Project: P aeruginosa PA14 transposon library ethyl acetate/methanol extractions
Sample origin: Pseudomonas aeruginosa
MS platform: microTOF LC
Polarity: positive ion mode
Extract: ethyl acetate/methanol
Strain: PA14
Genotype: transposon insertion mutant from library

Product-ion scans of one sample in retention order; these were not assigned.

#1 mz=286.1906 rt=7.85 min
186.065  1.00
175.064  0.29
201.085  0.13
174.058  0.12
188.074  0.10
170.062  0.09
146.067  0.09
189.077  0.09
176.074  0.08
184.079  0.08
200.077  0.07
147.074  0.07
172.080  0.07
216.124  0.07
268.170  0.06
284.206  0.06
159.082  0.06

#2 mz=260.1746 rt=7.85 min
175.065  1.00
186.088  0.38
146.063  0.23
162.063  0.18
147.074  0.16
159.066  0.16
188.018  0.14
187.066  0.12

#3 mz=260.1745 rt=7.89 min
175.065  1.00
147.074  0.29
176.068  0.16
190.086  0.14
198.095  0.13
188.077  0.12
186.060  0.11
159.066  0.10
146.061  0.10
258.153  0.09
199.101  0.08

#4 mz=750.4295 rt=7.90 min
709.380  1.00
711.383  0.46
710.391  0.25
693.351  0.19
712.384  0.10
694.324  0.06
226.948  0.05
655.318  0.05
690.651  0.05
304.187  0.05
109.106  0.04
654.356  0.04

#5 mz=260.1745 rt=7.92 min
175.066  1.00
188.077  0.28
146.061  0.22
240.135  0.20
172.071  0.20
159.074  0.16
147.069  0.15
176.048  0.15
202.098  0.15
144.075  0.15
186.056  0.15
162.062  0.13
128.067  0.12
258.146  0.07

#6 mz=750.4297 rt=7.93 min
709.381  1.00
710.392  0.62
711.373  0.47
693.358  0.14
653.313  0.10
351.078  0.09
617.519  0.09
677.301  0.09
158.970  0.09
632.337  0.09
441.246  0.07
521.255  0.07
712.404  0.07
265.193  0.06
331.150  0.06
694.341  0.06
345.121  0.06
654.372  0.06
310.220  0.05
334.068  0.05
615.487  0.05

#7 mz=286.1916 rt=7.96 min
186.060  1.00
175.072  0.45
146.063  0.31
284.330  0.25
188.075  0.19
162.054  0.19
184.105  0.18
268.295  0.18
147.074  0.16
108.083  0.16
172.083  0.13
189.088  0.12

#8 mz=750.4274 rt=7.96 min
709.390  1.00
711.384  0.39
710.383  0.25
712.381  0.17
695.331  0.12
693.340  0.09
742.510  0.06
318.071  0.05
555.202  0.05
618.517  0.05
631.431  0.05
402.185  0.04
447.150  0.04
505.169  0.04
706.112  0.04
713.477  0.04
371.256  0.04
654.355  0.04
712.733  0.04
490.211  0.04
572.241  0.04

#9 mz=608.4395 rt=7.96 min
606.418  1.00
314.213  0.80
432.374  0.51

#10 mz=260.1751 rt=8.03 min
175.063  1.00
147.072  0.55
176.064  0.46
258.138  0.31
159.073  0.29
190.075  0.19
148.072  0.18
133.054  0.16
146.070  0.16
172.081  0.16
151.033  0.14
158.061  0.14
186.089  0.13
240.232  0.12

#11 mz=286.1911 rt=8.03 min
188.075  1.00
175.064  0.80
186.058  0.59
159.067  0.51
147.065  0.47
284.336  0.34
208.203  0.26
198.093  0.25
203.867  0.23
202.096  0.19
200.071  0.18
130.064  0.18
160.079  0.16
228.099  0.16

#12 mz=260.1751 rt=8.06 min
188.069  1.00
175.068  0.80
186.065  0.54
258.151  0.34
198.103  0.33
161.041  0.25
147.073  0.21
162.061  0.18

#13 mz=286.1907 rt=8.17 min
186.058  1.00
175.062  0.78
146.054  0.49
198.093  0.41
174.053  0.37
201.076  0.34
214.131  0.30
147.065  0.25
132.078  0.23
159.070  0.22
203.090  0.21
180.078  0.20
284.333  0.19
162.045  0.18
144.074  0.17
284.171  0.17
172.078  0.16

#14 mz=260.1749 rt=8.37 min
175.067  1.00
188.068  0.61
147.069  0.46
258.159  0.39
186.083  0.34
129.063  0.32
162.053  0.30
106.071  0.18
146.062  0.18

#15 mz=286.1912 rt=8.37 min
175.065  1.00
186.058  0.95
146.060  0.35
162.061  0.31
188.068  0.27
284.214  0.23
189.075  0.23
187.062  0.19
200.072  0.18
230.121  0.17
268.168  0.17
258.190  0.16
106.064  0.14
201.065  0.14

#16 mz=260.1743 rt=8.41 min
175.065  1.00
172.078  0.61
147.069  0.60
186.060  0.42
212.112  0.27
188.069  0.26
122.961  0.20
258.149  0.20
170.061  0.19
176.073  0.19
135.062  0.17
158.062  0.17
245.128  0.17
146.061  0.11

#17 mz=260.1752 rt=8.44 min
175.067  1.00
146.064  0.39
176.067  0.34
147.071  0.27
188.079  0.22
186.061  0.18
158.063  0.14
163.062  0.11
198.086  0.11
167.214  0.10
258.151  0.10
148.081  0.10
104.053  0.09
202.089  0.09
220.115  0.09
200.109  0.08

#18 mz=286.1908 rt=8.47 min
186.056  1.00
175.065  0.48
146.067  0.19
188.072  0.18
189.076  0.14
176.074  0.10
200.082  0.09
174.059  0.09
187.057  0.08
211.122  0.07
214.096  0.07
258.175  0.07
154.074  0.06
158.063  0.06
201.105  0.06
284.337  0.06
142.062  0.06
147.063  0.06
173.084  0.06
172.088  0.06
202.086  0.06
170.062  0.05
91.054  0.05
160.075  0.05
184.066  0.05
268.274  0.04
130.065  0.04
270.188  0.04
273.108  0.04
284.141  0.04
268.107  0.04
198.115  0.04

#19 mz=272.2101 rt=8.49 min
185.078  1.00
184.079  0.89
270.195  0.68
159.071  0.67
198.104  0.42
186.092  0.40
147.066  0.38
188.087  0.38
200.127  0.36
167.075  0.35
175.069  0.26

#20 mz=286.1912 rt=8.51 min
186.056  1.00
175.064  0.54
176.072  0.38
188.074  0.19
184.076  0.18
187.059  0.18
202.091  0.15
159.071  0.15
146.062  0.15
174.058  0.14
284.336  0.14
201.074  0.13
191.088  0.10
147.064  0.08
140.048  0.08
284.193  0.08
160.042  0.08
189.076  0.08
173.083  0.07
172.087  0.07
199.064  0.06
162.054  0.06
260.151  0.06
69.070  0.05
158.062  0.05
242.153  0.05

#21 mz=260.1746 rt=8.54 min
175.064  1.00
176.063  0.84
159.071  0.45
202.088  0.45
187.065  0.37
147.069  0.35
186.055  0.27
191.097  0.27
162.062  0.26
243.176  0.25
146.055  0.22
188.069  0.22
189.080  0.22
148.077  0.20
174.049  0.19
